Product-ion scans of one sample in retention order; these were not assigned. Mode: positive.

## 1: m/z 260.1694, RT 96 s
84.0482 16
84.0864 15
86.1015 100
101.0761 14
110.0766 9
130.0914 16
132.1072 29
136.0759 8
143.1235 39
147.1166 10

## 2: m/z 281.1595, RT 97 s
72.0873 71
84.0870 12
110.0768 10
119.0543 20
123.0487 34
136.0800 100
147.0474 13
150.0828 15
165.0592 48
182.0844 23

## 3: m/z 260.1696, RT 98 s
70.0722 7
84.0508 15
84.0864 15
86.1019 100
101.0763 30
129.1069 8
130.0906 12
132.1063 30
143.1227 32
147.1188 8

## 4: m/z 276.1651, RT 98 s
84.0872 9
86.1025 100
110.0767 9
117.0690 11
120.0852 9
132.1080 45
143.1230 44
147.1168 10
157.1383 23
189.1284 17

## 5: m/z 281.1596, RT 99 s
72.0873 64
91.0591 7
110.0760 8
119.0542 18
123.0488 23
136.0803 100
147.0483 9
150.0810 12
165.0592 39
182.0863 20

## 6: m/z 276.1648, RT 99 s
84.0496 9
84.0861 15
86.1019 100
117.0705 15
120.0854 10
129.1063 10
132.1070 79
143.1231 64
157.1397 24
189.1287 17

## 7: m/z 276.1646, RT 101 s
84.0502 6
84.0870 10
86.1023 100
110.0759 13
117.0720 22
132.1062 68
133.1101 8
143.1224 36
157.1388 15
189.1289 14

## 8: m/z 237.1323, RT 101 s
70.0705 4
84.0866 10
103.0597 16
107.0538 23
110.0755 9
120.0857 100
130.0902 5

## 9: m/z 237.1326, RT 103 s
70.0712 8
84.0863 13
103.0606 21
107.0541 54
110.0751 9
120.0856 100
121.0878 10
130.0891 7
144.0876 7
220.1357 16

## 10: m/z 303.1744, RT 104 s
84.0864 22
86.1025 36
108.0733 17
110.0286 14
130.0905 15
159.0951 14
185.0860 35
186.0929 100
221.0628 47
223.0599 16

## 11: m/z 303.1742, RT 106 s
84.0875 24
86.1022 25
108.0729 18
110.0741 14
130.0913 20
132.1060 14
159.0961 11
185.0864 35
186.0935 100
221.0611 48

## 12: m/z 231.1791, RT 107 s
69.0758 7
70.0715 26
84.0846 8
86.1020 100
87.1050 6
120.0857 11
130.0666 8
132.0850 5
159.0989 8
170.0630 10

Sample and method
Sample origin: Mus musculus
Acquired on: impact
Study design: Fecal metabolomics of mice infected with Trypanosoma cruzi (Chagas disease model) compared with uninfected mice. Feces were collected repeatedly from before infection up to 90 days post-infection.
Infection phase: post
Extract: 50% methanol
Health: healthy
Time: day 64 post-infection
Treatment: uninfected control
Method: LC-MS C18 positive ESI, maXis Impact
Latitude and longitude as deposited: 32.84 N, 117.26 W
Material: feces
MassIVE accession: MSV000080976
